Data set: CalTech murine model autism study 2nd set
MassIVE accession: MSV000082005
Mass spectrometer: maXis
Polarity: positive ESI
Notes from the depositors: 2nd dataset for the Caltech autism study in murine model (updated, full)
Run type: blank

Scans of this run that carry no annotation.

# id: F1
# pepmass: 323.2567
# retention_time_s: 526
mass,Intensity (%)
150.101,12
155.017,8
164.082,9
171.016,7
180.096,8
190.791,13
199.135,9
221.181,8
240.171,14
249.176,10
263.188,11
264.194,10
275.833,9
285.282,8
301.050,9
303.267,9
304.220,8
305.254,7
308.220,13
309.181,8
321.248,50
323.258,100

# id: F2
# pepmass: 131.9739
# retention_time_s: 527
mass,Intensity (%)
86.083,34
95.020,41
107.024,25
109.005,19
111.021,30
120.025,48
131.974,100

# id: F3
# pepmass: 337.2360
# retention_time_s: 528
mass,Intensity (%)
85.082,10
105.035,10
107.011,9
125.023,55
140.977,11
153.029,12
165.054,17
172.950,15
179.113,11
184.122,12
190.123,13
197.043,11
205.205,15
219.875,9
286.102,12
290.876,11
292.802,12
297.322,12
315.212,13
316.264,13
331.211,25
337.233,100

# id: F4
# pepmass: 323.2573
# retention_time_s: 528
mass,Intensity (%)
85.100,8
93.030,11
94.038,14
109.099,8
150.098,10
151.073,16
186.030,9
190.111,9
193.123,17
202.967,8
219.181,10
234.178,7
251.200,7
263.207,11
277.206,8
278.024,8
279.216,9
287.230,7
307.216,17
307.257,7
313.390,9
323.260,100

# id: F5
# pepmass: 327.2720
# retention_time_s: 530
mass,Intensity (%)
77.005,51
79.002,9
95.017,22
99.061,9
111.113,6
117.038,7
159.079,8
170.107,6
171.125,8
173.101,9
210.123,7
213.190,6
245.075,6
249.262,15
267.202,12
267.274,10
284.267,7
288.213,10
291.094,8
296.193,7
302.125,10
327.274,100

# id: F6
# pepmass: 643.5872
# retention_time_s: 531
mass,Intensity (%)
121.013,8
137.006,14
138.014,4
140.059,3
153.002,18
155.018,26
156.022,4
171.014,69
172.012,6
173.009,8
190.031,4
344.720,5
348.984,4
355.274,4
391.262,4
391.307,32
392.314,17
393.304,6
407.299,14
492.728,5
640.554,6
643.589,100

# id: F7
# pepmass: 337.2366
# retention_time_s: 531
mass,Intensity (%)
95.083,5
109.031,8
124.998,11
125.020,49
151.095,5
157.016,5
167.064,8
167.908,5
190.848,6
208.076,8
267.274,6
274.939,5
277.224,7
285.703,7
317.133,6
319.287,8
321.318,6
325.144,6
335.139,8
335.168,5
335.262,5
337.235,100

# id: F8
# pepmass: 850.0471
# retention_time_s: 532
mass,Intensity (%)
127.152,4
241.140,7
244.920,5
292.106,9
320.045,4
359.282,12
360.303,6
368.286,8
368.317,4
368.787,8
369.286,8
371.297,4
472.446,4
515.429,5
515.935,17
563.974,5
655.977,4
675.979,10
808.005,100
808.987,6
835.771,5
850.046,22

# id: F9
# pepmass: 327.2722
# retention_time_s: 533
mass,Intensity (%)
77.006,17
95.013,23
112.084,6
121.032,6
136.995,6
147.045,6
154.021,6
158.063,7
167.009,6
187.132,6
225.046,6
253.204,9
268.267,6
269.244,9
271.093,6
275.121,6
280.258,7
286.122,6
313.218,7
325.263,17
325.289,12
327.270,100

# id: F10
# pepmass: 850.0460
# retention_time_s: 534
mass,Intensity (%)
245.932,5
254.973,4
319.936,6
359.292,6
360.282,4
368.290,4
368.787,8
369.288,5
515.424,5
515.921,9
516.424,11
516.923,5
517.431,4
543.953,6
655.975,4
675.983,11
694.007,5
808.000,100
808.930,4
808.997,18
810.000,10
850.041,27

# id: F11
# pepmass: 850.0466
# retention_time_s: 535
mass,Intensity (%)
87.040,8
175.117,6
187.092,6
242.146,6
319.934,5
351.277,5
359.285,14
364.340,6
502.249,6
515.429,6
515.923,14
516.920,6
523.410,7
655.970,8
675.981,10
676.989,7
680.380,5
693.985,10
808.004,100
809.002,28
835.795,5
850.044,42

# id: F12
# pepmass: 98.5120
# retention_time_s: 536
mass,Intensity (%)
78.001,11
86.951,15
87.003,100
88.006,15
88.025,11
96.009,89
97.005,18

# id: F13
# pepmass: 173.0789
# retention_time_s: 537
mass,Intensity (%)
131.915,8
133.932,8
142.969,6
149.940,17
150.017,10
151.938,12
151.980,4
167.919,6
173.078,100

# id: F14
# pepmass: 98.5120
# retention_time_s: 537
mass,Intensity (%)
87.004,100
88.005,20
95.969,16
96.007,91
97.010,27

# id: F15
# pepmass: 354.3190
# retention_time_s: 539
mass,Intensity (%)
75.027,2
77.006,8
79.020,4
95.015,6
97.101,3
100.064,2
117.073,10
118.077,2
131.089,9
135.084,3
145.105,3
147.083,3
313.292,14
314.295,4
329.282,3
331.302,76
332.305,18
333.303,5
349.316,14
350.317,4
352.320,4
354.319,100

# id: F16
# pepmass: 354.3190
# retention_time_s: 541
mass,Intensity (%)
75.025,4
77.005,8
79.019,2
93.037,2
95.015,7
99.064,2
107.052,2
111.118,2
117.073,4
131.087,6
135.081,2
147.085,4
313.294,17
314.298,3
331.303,88
332.271,2
332.308,19
333.269,2
333.305,3
349.311,12
350.312,2
354.319,100

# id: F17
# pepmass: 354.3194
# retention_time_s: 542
mass,Intensity (%)
75.025,6
79.021,2
93.038,3
95.015,2
99.060,2
107.051,2
111.057,2
117.072,5
131.088,7
145.106,2
146.105,1
147.080,3
149.103,2
253.291,2
313.291,14
314.297,3
331.303,74
332.307,11
333.304,6
349.315,12
350.316,3
354.318,100

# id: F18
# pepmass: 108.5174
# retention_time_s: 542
mass,Intensity (%)
87.003,100
96.009,41

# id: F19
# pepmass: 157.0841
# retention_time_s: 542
mass,Intensity (%)
102.091,9
128.103,8
157.083,100

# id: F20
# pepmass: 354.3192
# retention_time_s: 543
mass,Intensity (%)
75.026,11
77.006,10
79.020,6
85.100,3
89.041,3
95.016,14
99.062,5
103.058,3
107.051,3
111.117,4
113.076,3
115.058,3
117.073,15
131.088,17
147.081,9
149.099,6
313.293,17
331.304,99
332.308,27
333.303,3
349.318,10
354.320,100

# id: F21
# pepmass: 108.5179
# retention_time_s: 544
mass,Intensity (%)
86.011,40
87.003,30
96.009,100
98.008,21
99.012,42
100.013,37

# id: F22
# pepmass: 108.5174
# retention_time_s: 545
mass,Intensity (%)
87.007,27
96.009,100
98.011,21

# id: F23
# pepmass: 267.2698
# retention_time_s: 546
mass,Intensity (%)
81.069,6
83.087,11
95.064,5
95.083,11
116.970,6
117.094,6
151.146,5
165.164,5
179.089,5
194.131,6
203.134,8
212.145,62
221.150,100
222.148,10
223.859,5
224.152,25
233.160,9
235.171,7
244.167,6
245.083,5
257.191,7
267.271,19

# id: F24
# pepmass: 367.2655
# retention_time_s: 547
mass,Intensity (%)
85.062,5
95.015,10
99.108,7
108.088,5
117.037,13
168.986,7
179.104,7
221.037,5
221.152,9
249.125,8
253.786,7
276.136,6
277.230,7
280.273,9
285.015,6
324.394,8
325.249,6
330.289,6
333.256,6
365.202,11
365.245,7
367.264,100

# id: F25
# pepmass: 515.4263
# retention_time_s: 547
mass,Intensity (%)
140.064,14
199.066,10
202.964,14
211.951,12
213.080,10
214.994,10
249.261,11
305.227,11
331.137,11
350.281,18
351.762,16
353.129,13
359.298,33
359.784,33
360.287,14
360.787,11
368.287,52
368.792,56
369.285,16
369.320,14
513.131,11
515.422,100

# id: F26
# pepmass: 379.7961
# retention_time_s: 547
mass,Intensity (%)
117.034,49
125.019,47
145.050,62
150.093,89
164.950,47
203.142,60
221.149,100
239.018,53
246.993,47
261.022,49
305.081,60
315.289,53
345.223,53
358.260,60
358.937,55
359.802,83
363.300,57
366.281,85
367.274,66
368.789,62
369.279,55
377.427,55

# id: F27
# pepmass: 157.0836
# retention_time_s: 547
mass,Intensity (%)
74.936,7
102.086,7
133.970,6
134.979,6
139.106,8
142.058,9
157.083,100

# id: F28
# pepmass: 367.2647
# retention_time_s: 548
mass,Intensity (%)
130.993,4
175.126,4
212.130,5
213.132,5
216.953,4
221.149,5
242.143,4
252.849,4
279.227,5
298.213,5
329.202,5
335.955,4
336.265,4
336.768,5
345.266,7
350.247,6
357.208,4
359.280,8
365.133,7
365.216,5
365.263,9
367.263,100

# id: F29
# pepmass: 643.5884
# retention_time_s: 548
mass,Intensity (%)
121.014,4
137.010,12
143.017,2
153.003,21
154.005,2
155.020,18
156.999,2
171.014,60
172.015,10
173.017,4
283.263,2
316.377,2
391.248,2
391.302,24
392.305,4
393.308,2
407.301,11
408.299,7
477.391,3
640.558,8
641.564,4
643.589,100

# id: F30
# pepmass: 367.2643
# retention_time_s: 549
mass,Intensity (%)
170.999,12
209.871,14
212.133,12
213.162,11
221.153,21
242.150,14
256.919,13
259.084,16
267.111,14
275.846,15
297.067,11
312.287,10
317.187,10
327.275,11
335.761,22
346.020,14
349.267,12
359.784,24
365.121,14
365.149,11
365.241,20
367.265,100

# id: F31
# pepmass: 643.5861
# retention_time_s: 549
mass,Intensity (%)
121.014,29
122.017,5
137.011,17
153.005,23
155.020,8
171.014,94
172.015,18
173.010,5
186.085,4
359.794,5
367.260,5
389.291,4
391.305,34
392.309,20
393.312,5
407.304,12
477.376,4
516.408,4
640.416,3
640.561,5
641.560,4
643.587,100

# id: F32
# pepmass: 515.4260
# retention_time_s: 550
mass,Intensity (%)
212.153,24
217.048,14
242.142,23
343.168,16
346.257,21
350.276,29
359.286,72
359.785,55
360.291,52
360.793,22
360.975,14
368.290,100
368.790,40
369.276,18
369.787,19
377.780,15
428.768,21
452.193,14
459.999,16
474.290,20
512.585,14
515.425,73

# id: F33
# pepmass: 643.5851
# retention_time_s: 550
mass,Intensity (%)
121.010,8
137.009,26
139.012,3
153.003,12
155.020,31
157.018,3
171.014,63
172.014,12
173.011,3
173.042,3
268.115,3
311.751,4
391.307,36
392.070,3
392.305,10
407.302,14
408.303,3
458.039,3
475.178,3
597.651,3
641.552,3
643.588,100

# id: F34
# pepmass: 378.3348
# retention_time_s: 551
mass,Intensity (%)
80.947,6
97.106,9
155.087,8
159.972,6
195.122,12
271.254,7
275.101,9
289.100,7
302.223,8
326.754,8
332.836,7
339.266,7
344.761,9
353.162,9
359.788,7
361.281,8
366.778,10
367.272,22
367.771,17
372.218,7
376.187,7
378.335,100

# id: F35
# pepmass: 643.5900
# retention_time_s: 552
mass,Intensity (%)
121.014,18
137.007,29
153.006,23
155.018,30
171.014,90
172.017,15
173.014,7
201.240,4
225.244,4
321.252,7
389.291,4
391.306,54
392.308,25
393.318,5
407.312,5
408.317,5
409.302,7
477.380,5
479.394,4
640.566,7
641.539,4
643.589,100

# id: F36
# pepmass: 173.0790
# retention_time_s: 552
mass,Intensity (%)
122.017,5
131.930,30
131.949,12
139.991,8
141.959,7
143.972,4
146.076,8
149.942,14
151.935,16
153.959,5
167.951,13
169.924,7
173.079,100

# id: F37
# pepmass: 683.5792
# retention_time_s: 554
mass,Intensity (%)
221.149,6
242.146,4
350.775,4
353.286,100
354.290,28
355.282,6
359.287,20
359.789,8
361.273,4
368.286,27
368.791,15
385.276,5
515.427,51
515.931,36
516.150,4
516.432,16
516.927,11
517.419,7
522.921,5
523.422,4
535.947,4
644.592,5

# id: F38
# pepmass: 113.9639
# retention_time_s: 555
mass,Intensity (%)
83.062,37
86.058,28
90.948,58
101.112,22
110.036,46
113.961,100

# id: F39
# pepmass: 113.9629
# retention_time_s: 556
mass,Intensity (%)
89.952,26
90.011,14
90.947,60
92.001,24
95.013,11
98.004,24
108.013,27
112.015,24
113.964,100

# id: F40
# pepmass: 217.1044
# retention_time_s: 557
mass,Intensity (%)
109.102,9
116.996,8
133.929,19
135.926,19
143.988,9
149.011,5
151.941,20
152.941,10
169.958,10
190.153,16
194.964,6
200.133,13
201.132,11
207.079,13
217.105,100

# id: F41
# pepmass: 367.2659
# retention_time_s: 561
mass,Intensity (%)
83.082,9
111.113,13
178.135,9
192.115,11
195.127,9
209.122,12
212.147,9
227.107,9
228.128,9
251.154,11
265.029,12
281.874,10
289.875,11
305.247,10
306.266,10
313.017,9
315.293,9
325.748,9
336.269,11
365.138,31
365.254,10
367.263,100

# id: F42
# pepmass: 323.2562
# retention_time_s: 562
mass,Intensity (%)
75.027,13
77.004,17
137.057,100
138.046,11
138.072,19
145.101,10
151.982,11
165.092,16
209.016,13
228.896,11
245.989,10
261.116,15
264.911,13
267.260,11
285.242,11
290.021,11
291.711,11
295.859,10
300.962,10
306.283,15
309.036,12
323.255,76

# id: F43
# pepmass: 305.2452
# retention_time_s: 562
mass,Intensity (%)
89.056,2
102.948,2
156.894,3
163.885,4
174.989,4
190.053,5
191.179,4
193.195,2
207.074,2
241.203,4
247.160,3
251.084,3
261.216,3
261.934,3
263.936,3
266.142,3
280.942,2
282.892,4
283.163,4
285.074,3
303.213,3
305.244,100

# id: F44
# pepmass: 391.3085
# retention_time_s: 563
mass,Intensity (%)
149.023,8
150.026,4
212.144,5
221.151,18
258.310,4
350.286,13
350.805,4
350.940,5
353.283,5
359.283,51
359.783,19
360.001,4
360.283,9
360.774,5
360.877,4
368.289,100
368.788,23
369.294,9
369.793,6
370.287,5
379.795,11
389.257,6

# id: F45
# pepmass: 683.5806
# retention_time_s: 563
mass,Intensity (%)
242.151,5
323.258,4
351.285,3
353.285,100
354.285,26
355.287,6
356.297,3
359.282,9
359.788,8
360.279,3
361.277,3
367.274,4
368.287,20
368.785,10
369.280,3
385.276,3
515.428,41
515.926,31
516.431,11
516.931,8
517.420,4
597.952,6

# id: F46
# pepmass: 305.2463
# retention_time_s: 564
mass,Intensity (%)
81.028,7
89.059,6
107.068,9
113.057,11
166.951,9
220.935,7
243.922,6
247.168,9
251.909,7
261.935,10
261.997,5
278.006,4
289.270,12
295.003,5
303.179,6
303.233,11
305.245,100

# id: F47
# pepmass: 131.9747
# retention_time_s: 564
mass,Intensity (%)
86.099,39
89.000,29
97.008,82
102.933,40
106.015,70
107.008,42
109.021,100
111.021,35
112.010,64
113.960,54
115.963,33
121.024,37
131.971,24

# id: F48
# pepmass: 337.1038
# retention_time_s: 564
mass,Intensity (%)
136.928,5
171.033,5
194.868,6
197.044,4
221.151,5
241.003,6
253.107,5
256.260,7
266.852,5
282.945,5
291.255,4
293.919,8
327.239,6
337.106,100

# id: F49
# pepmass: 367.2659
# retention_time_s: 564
mass,Intensity (%)
123.043,13
179.117,14
188.243,13
202.138,12
213.112,15
221.148,12
223.886,12
237.166,12
257.071,14
285.061,15
287.176,12
319.039,12
324.723,13
325.142,12
325.236,16
326.254,23
333.263,15
335.262,23
339.234,19
359.290,16
365.144,12
367.263,100

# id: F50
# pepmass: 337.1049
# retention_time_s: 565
mass,Intensity (%)
87.045,7
89.063,16
100.975,11
149.022,7
168.037,8
181.086,11
195.087,8
268.943,7
286.872,11
287.153,14
296.202,8
297.216,8
303.034,7
319.286,12
321.290,7
324.775,12
331.216,8
332.255,12
334.860,7
335.186,8
335.253,8
337.106,100

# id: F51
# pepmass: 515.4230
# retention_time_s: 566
mass,Intensity (%)
171.017,32
221.145,15
251.049,17
278.320,17
351.990,21
359.280,52
359.779,40
359.995,24
363.776,18
367.055,17
368.284,100
368.791,69
369.289,27
370.268,19
371.304,17
431.234,18
452.256,19
453.219,16
467.223,17
481.312,16
512.371,31
515.428,43

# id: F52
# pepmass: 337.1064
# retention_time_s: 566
mass,Intensity (%)
83.086,7
155.036,7
166.036,8
177.084,6
179.063,5
229.160,5
255.087,5
272.862,8
276.191,6
277.185,5
295.280,5
295.871,7
313.208,8
319.245,5
329.068,5
330.235,9
333.868,8
335.130,7
335.197,6
335.239,6
335.308,15
337.107,100

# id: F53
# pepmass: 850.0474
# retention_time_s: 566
mass,Intensity (%)
245.940,8
359.283,31
359.782,26
360.274,10
367.811,10
368.289,34
368.790,21
369.284,9
369.791,9
451.952,11
515.386,12
515.426,22
515.927,45
516.430,13
516.904,12
523.414,8
543.957,12
654.924,8
675.983,27
807.999,100
809.005,19
850.045,28

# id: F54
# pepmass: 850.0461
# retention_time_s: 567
mass,Intensity (%)
175.987,9
189.056,6
233.141,6
245.935,7
359.288,16
359.783,7
368.288,26
368.779,6
389.326,7
451.949,6
498.570,6
515.423,22
515.925,26
516.423,13
517.432,6
523.402,6
543.958,6
675.977,15
808.000,100
809.005,24
809.067,6
850.050,39

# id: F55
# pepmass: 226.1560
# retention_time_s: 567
mass,Intensity (%)
83.087,6
99.083,5
109.098,5
113.963,6
117.980,8
118.986,5
134.980,6
143.963,8
161.971,6
181.026,6
190.144,4
202.137,6
203.135,23
207.134,4
207.177,6
212.114,5
212.149,39
213.149,10
218.139,6
221.100,5
221.150,100
222.152,7

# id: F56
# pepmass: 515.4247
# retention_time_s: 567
mass,Intensity (%)
153.006,14
176.940,20
192.983,23
207.915,13
222.156,22
243.146,12
253.131,12
261.115,14
309.139,13
317.128,17
335.132,17
337.219,16
351.041,12
359.289,34
361.750,14
368.283,100
379.802,16
476.249,12
492.913,17
513.360,18
513.481,12
515.430,16

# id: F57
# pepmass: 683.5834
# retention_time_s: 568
mass,Intensity (%)
153.002,4
212.147,4
350.279,5
350.782,5
353.286,100
354.287,25
359.254,5
359.284,12
359.785,14
360.278,4
368.290,27
368.783,9
369.302,3
385.279,5
387.262,6
391.306,9
515.424,15
515.926,15
516.425,15
523.409,3
597.948,3
643.587,4

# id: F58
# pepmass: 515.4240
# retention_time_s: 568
mass,Intensity (%)
156.050,21
231.127,21
233.146,22
242.155,30
251.156,32
307.115,22
348.771,23
350.783,30
351.759,20
359.284,59
359.792,30
361.282,24
368.290,100
368.723,21
368.793,62
370.790,37
371.703,22
379.797,23
433.247,20
450.247,29
473.354,21
513.386,42

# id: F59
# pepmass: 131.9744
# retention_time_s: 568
mass,Intensity (%)
74.937,44
86.094,82
88.004,95
97.014,58
97.990,89
99.012,47
100.113,35
104.069,26
105.906,21
106.013,51
111.019,44
112.019,100
115.962,51
117.960,26
118.966,33
120.969,40
126.926,32
131.974,72

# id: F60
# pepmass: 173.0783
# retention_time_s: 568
mass,Intensity (%)
90.901,5
110.094,8
118.946,9
131.087,6
132.887,4
144.002,6
149.941,9
150.018,6
151.937,11
155.980,6
167.950,12
173.077,100

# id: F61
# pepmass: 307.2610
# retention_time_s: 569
mass,Intensity (%)
99.042,7
117.074,10
135.006,5
139.072,8
143.880,6
179.112,5
184.959,12
198.896,4
220.914,6
238.923,16
247.166,5
259.195,5
260.139,7
261.936,5
265.257,6
275.111,5
303.085,4
303.180,4
305.028,9
305.165,3
305.249,29
307.261,100

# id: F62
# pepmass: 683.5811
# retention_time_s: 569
mass,Intensity (%)
171.016,6
221.151,4
341.273,4
350.780,5
353.286,100
354.288,15
355.264,5
355.291,7
359.280,19
360.282,9
368.287,18
368.791,10
391.310,5
515.422,19
515.932,27
516.427,12
516.942,5
517.432,4
517.918,5
523.413,7
535.932,4
597.939,4

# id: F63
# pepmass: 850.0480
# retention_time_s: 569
mass,Intensity (%)
245.931,6
292.110,7
350.285,5
359.284,5
359.790,4
368.285,16
368.790,17
369.785,6
388.240,5
515.426,8
515.926,6
516.427,16
516.936,5
517.425,5
524.916,5
563.977,6
675.293,4
675.985,7
807.402,4
808.001,100
809.005,15
850.045,19
